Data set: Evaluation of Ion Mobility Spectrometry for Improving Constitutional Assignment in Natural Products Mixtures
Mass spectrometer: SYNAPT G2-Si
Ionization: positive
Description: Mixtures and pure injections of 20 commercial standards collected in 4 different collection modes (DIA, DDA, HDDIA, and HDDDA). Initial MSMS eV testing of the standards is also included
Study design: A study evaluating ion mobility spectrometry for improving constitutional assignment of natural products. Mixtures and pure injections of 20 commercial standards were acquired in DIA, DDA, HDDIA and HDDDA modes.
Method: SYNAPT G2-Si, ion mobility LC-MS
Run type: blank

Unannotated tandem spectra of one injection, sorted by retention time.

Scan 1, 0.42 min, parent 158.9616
90.9761	100.0,
158.9637	81.9

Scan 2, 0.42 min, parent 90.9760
90.9761	100.0

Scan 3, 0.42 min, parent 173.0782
90.9761	100.0,
158.9637	81.9

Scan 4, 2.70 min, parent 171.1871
55.0526	6.4,
72.0435	100.0,
83.0850	33.4,
89.0704	72.8

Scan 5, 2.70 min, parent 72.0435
55.0526	6.4,
72.0435	100.0

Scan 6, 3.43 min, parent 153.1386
71.0595	7.1,
88.0211	100.0,
119.9936	11.1

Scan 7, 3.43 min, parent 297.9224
71.0595	7.1,
88.0211	100.0,
119.9936	11.1,
265.9500	5.4,
297.9225	35.8

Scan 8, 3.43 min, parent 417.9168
71.0595	7.1,
88.0211	100.0,
119.9936	11.1,
265.9500	5.4,
297.9225	35.8,
299.9184	19.7,
301.9149	10.0,
306.1118	7.0,
313.9177	6.6,
364.0470	5.1,
417.9175	5.8

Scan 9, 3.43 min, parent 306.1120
71.0595	7.1,
88.0211	100.0,
119.9936	11.1,
265.9500	5.4,
297.9225	35.8,
299.9184	19.7,
301.9149	10.0,
306.1118	7.0

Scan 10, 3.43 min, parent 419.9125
71.0595	7.1,
88.0211	100.0,
119.9936	11.1,
265.9500	5.4,
297.9225	35.8,
299.9184	19.7,
301.9149	10.0,
306.1118	7.0,
313.9177	6.6,
364.0470	5.1,
417.9175	5.8

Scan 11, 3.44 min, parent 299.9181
71.0595	7.1,
88.0211	100.0,
119.9936	11.1,
265.9500	5.4,
297.9225	35.8,
299.9184	19.7

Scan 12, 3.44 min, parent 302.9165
71.0595	7.1,
88.0211	100.0,
119.9936	11.1,
265.9500	5.4,
297.9225	35.8,
299.9184	19.7

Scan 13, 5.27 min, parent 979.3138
129.0182	15.3,
139.0025	7.6,
157.0131	4.7,
185.0806	11.1,
365.1924	5.3,
389.1809	5.8,
425.2137	100.0,
827.4399	7.2

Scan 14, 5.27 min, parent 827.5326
129.0182	15.3,
139.0025	7.6,
157.0131	4.7,
185.0806	11.1,
365.1924	5.3,
389.1809	5.8,
425.2137	100.0

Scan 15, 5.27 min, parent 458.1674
129.0182	15.3,
139.0025	7.6,
157.0131	4.7,
185.0806	11.1,
365.1924	5.3,
389.1809	5.8,
425.2137	100.0

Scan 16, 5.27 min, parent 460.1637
129.0182	15.3,
139.0025	7.6,
157.0131	4.7,
185.0806	11.1,
365.1924	5.3,
389.1809	5.8,
425.2137	100.0

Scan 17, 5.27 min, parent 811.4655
129.0182	15.3,
139.0025	7.6,
157.0131	4.7,
185.0806	11.1,
365.1924	5.3,
389.1809	5.8,
425.2137	100.0

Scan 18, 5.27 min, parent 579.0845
129.0182	15.3,
139.0025	7.6,
157.0131	4.7,
185.0806	11.1,
365.1924	5.3,
389.1809	5.8,
425.2137	100.0

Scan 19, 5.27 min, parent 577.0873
129.0182	15.3,
139.0025	7.6,
157.0131	4.7,
185.0806	11.1,
365.1924	5.3,
389.1809	5.8,
425.2137	100.0

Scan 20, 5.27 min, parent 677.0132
129.0182	15.3,
139.0025	7.6,
157.0131	4.7,
185.0806	11.1,
365.1924	5.3,
389.1809	5.8,
425.2137	100.0

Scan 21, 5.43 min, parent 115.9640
72.0435	23.4,
98.9611	45.8,
111.0073	21.1,
115.9640	100.0

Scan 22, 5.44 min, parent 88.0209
72.0435	100.0

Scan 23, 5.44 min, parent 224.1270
72.0435	42.2,
111.0073	38.0,
118.0860	74.9,
129.0182	97.2,
139.0025	100.0,
157.0131	56.2,
185.0806	61.9,
201.0460	58.7,
219.1735	64.7

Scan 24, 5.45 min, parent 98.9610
72.0435	100.0

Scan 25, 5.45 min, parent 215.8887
72.0435	42.2,
111.0073	38.0,
139.0025	100.0,
157.0131	56.2,
185.0806	61.9

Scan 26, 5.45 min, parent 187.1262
72.0435	42.2,
111.0073	38.0,
139.0025	100.0,
157.0131	56.2,
185.0806	61.9

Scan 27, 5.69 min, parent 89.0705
88.0210	100.0

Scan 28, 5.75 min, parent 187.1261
171.1432	100.0

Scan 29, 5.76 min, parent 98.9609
71.0845	100.0,
98.9610	97.3

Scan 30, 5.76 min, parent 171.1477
69.0689	100.0,
71.0845	74.9,
98.9610	72.9,
109.1009	82.7,
158.1537	74.6

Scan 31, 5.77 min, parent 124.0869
69.0689	100.0,
71.0845	74.9,
98.9610	72.9,
109.1009	82.6

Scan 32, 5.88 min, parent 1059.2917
219.1735	4.2,
279.0922	8.3,
281.0503	5.5,
355.0688	27.5,
503.1070	10.5,
1054.2961	100.0,
1059.2897	10.6

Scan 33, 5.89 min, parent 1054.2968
219.1735	4.2,
279.0922	8.3,
281.0503	5.5,
295.1019	3.1,
355.0688	27.5,
359.2387	2.4,
503.1070	10.5,
505.1060	2.7,
1054.2961	100.0

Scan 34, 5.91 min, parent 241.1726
115.9640	100.0

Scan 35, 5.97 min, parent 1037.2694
89.0708	17.5,
201.0461	59.0,
221.0833	32.2,
225.1952	27.1,
279.0924	57.2,
281.0501	45.4,
355.0691	100.0,
357.0668	18.8,
425.2131	16.7,
429.0877	43.0,
503.1068	70.7

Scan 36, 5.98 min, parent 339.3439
89.0708	29.7,
187.1256	42.8,
201.0461	100.0,
221.0833	54.5,
281.0501	77.0

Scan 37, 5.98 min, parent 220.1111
89.0708	29.7,
187.1256	42.8,
201.0461	100.0

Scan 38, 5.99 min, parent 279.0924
89.0708	16.5,
187.1256	23.9,
201.0459	67.0,
221.0833	30.3,
279.0923	100.0

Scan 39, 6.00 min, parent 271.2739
89.0708	24.6,
187.1256	35.6,
201.0459	100.0

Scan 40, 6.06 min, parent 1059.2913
221.0834	6.0,
281.0500	8.3,
295.1021	4.1,
355.0690	26.4,
429.0877	14.7,
503.1067	12.2,
1037.2704	9.9,
1054.2961	100.0,
1059.2906	7.2

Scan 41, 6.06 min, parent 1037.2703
129.0179	6.2,
171.1474	6.3,
219.1733	5.3,
221.0834	22.7,
281.0500	31.3,
295.1021	15.7,
341.0168	6.6,
355.0690	100.0,
369.1212	6.1,
425.2132	5.8,
429.0877	55.5,
503.1067	46.2,
577.1258	5.7,
1037.2704	37.6

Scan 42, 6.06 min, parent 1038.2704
129.0179	6.2,
219.1733	5.3,
221.0834	22.7,
281.0500	31.3,
295.1021	15.7,
341.0168	6.6,
355.0690	100.0,
369.1212	6.1,
425.2132	5.8,
429.0877	55.5,
503.1067	46.2,
577.1258	5.7

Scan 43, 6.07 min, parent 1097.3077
221.0834	6.0,
281.0500	8.3,
295.1021	4.1,
355.0690	26.4,
429.0877	14.7,
503.1067	12.2,
1037.2704	9.9,
1054.2961	100.0,
1059.2906	7.2

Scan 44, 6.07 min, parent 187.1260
129.0179	100.0

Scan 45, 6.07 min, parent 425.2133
129.0179	6.2,
219.1733	5.3,
221.0834	22.7,
281.0500	31.3,
295.1021	15.7,
341.0168	6.6,
355.0690	100.0,
369.1212	6.1,
425.2132	5.8

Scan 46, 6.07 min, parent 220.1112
129.0179	100.0

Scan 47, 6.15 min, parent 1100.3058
281.0502	9.9,
355.0691	27.1,
429.0879	11.5,
503.1071	11.9,
1037.2700	7.5,
1054.2968	100.0,
1059.2899	7.0

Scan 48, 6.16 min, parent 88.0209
88.0209	100.0

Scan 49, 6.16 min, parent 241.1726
88.0209	65.6,
219.1738	15.6,
221.0836	100.0,
225.1951	25.6

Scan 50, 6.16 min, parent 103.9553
88.0209	100.0

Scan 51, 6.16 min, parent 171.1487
88.0209	100.0
